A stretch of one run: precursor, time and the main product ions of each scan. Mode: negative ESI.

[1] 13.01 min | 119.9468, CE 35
61.9881 100
111.3227 9
64.4915 9
89.7274 9
58.1522 9
112.2766 9
85.1348 9

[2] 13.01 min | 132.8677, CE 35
132.8672 100
76.6431 26
67.9473 26
55.3578 26
73.8506 25
57.4573 24

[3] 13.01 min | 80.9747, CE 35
61.3257 100
53.0424 99
69.1192 91
67.8192 90
58.0566 88
68.6909 88
67.3473 84

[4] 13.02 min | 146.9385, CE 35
61.9881 100

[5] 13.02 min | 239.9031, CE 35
173.5550 100
149.9974 59
54.1482 53
221.6033 53
93.0476 53
131.9441 52
174.2388 50
124.7409 48
54.4088 46
209.4808 45

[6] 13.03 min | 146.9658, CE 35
61.9881 100

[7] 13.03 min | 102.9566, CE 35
74.9615 100
87.0919 96
94.0396 93
93.0842 91
90.9117 83

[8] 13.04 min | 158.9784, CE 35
102.9883 100
130.9832 68
53.0558 11
97.9184 10

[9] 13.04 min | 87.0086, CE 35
50.0897 100
63.2574 92
51.1630 92
60.5001 89
60.6308 84
53.3652 81

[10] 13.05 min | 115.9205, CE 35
99.9254 100
82.9333 54
115.9203 53
72.0451 50
82.9960 47
81.0841 43
91.0911 42
83.0702 42
50.0779 38

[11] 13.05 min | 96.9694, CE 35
78.9587 100
79.9571 64
83.9875 7

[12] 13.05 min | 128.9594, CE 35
84.9206 100
85.0367 96
62.0056 86
85.0292 80
64.9745 75
91.9590 70

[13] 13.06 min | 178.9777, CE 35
134.9876 100
90.9978 94
178.9776 9
94.9927 8
68.9836 3

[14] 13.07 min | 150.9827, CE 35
63.0028 100
106.9927 88
122.9269 49
56.0774 45

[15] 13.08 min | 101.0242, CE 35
69.8334 100
56.6934 93

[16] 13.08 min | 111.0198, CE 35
78.9585 100
81.7781 50
60.4933 48
96.4729 42
83.2565 41
72.1759 41
68.4277 41

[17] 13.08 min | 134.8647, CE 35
89.0239 100
134.8647 98
84.0470 38
79.8898 33
58.0203 30
72.0221 27

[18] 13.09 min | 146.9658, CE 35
61.9881 100

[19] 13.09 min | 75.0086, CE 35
75.0085 100
64.2295 20
72.0460 19

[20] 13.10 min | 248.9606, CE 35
112.9853 100
236.0199 9
216.0029 8
92.9194 8
62.0620 7

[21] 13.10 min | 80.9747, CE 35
67.4270 100
52.7559 89
75.8016 79

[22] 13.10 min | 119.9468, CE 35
61.9881 100
71.9542 8
66.9942 8
82.9573 8
102.0117 7

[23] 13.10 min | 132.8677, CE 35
132.8674 100
72.2455 33
108.5018 32
61.5891 31
64.2515 31
75.8781 29
50.4506 27
94.3035 27

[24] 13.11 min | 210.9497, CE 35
55.9552 100
117.2306 93
64.3279 90
56.5455 89
57.1735 86

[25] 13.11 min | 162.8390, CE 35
61.9880 100
162.8383 99
111.9848 55
146.9968 54
80.9395 53
144.9779 52
113.0423 50

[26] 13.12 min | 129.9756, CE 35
61.9880 100

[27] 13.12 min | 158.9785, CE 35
102.9884 100
130.9834 64
134.3365 10
85.4970 9
105.9992 9
81.7100 9
79.1823 9
149.6263 9

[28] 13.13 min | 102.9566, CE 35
58.7738 100
59.6232 94
79.8331 94
59.5566 92
67.6886 87
62.5160 85
85.7488 81
94.0407 79

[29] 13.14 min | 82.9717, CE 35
69.2476 100
79.0603 98
56.5540 95
75.8350 92
51.2225 87
68.4636 86

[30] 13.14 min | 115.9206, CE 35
99.9253 100
72.6987 68
83.8834 66
88.7578 66
57.5324 65
69.5272 65
83.4672 65
58.3854 65
90.8346 64

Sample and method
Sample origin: Vibrio cholerae
Acquired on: Thermo Fusion Orbitrap
Study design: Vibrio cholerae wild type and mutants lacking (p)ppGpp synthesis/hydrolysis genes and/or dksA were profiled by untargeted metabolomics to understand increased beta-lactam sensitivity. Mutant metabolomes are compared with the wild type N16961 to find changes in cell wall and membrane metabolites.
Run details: material: bacterial cells; method: rp neg; strain: N16961 background; factor: mutanat; sample source: Bacterial origin
Title: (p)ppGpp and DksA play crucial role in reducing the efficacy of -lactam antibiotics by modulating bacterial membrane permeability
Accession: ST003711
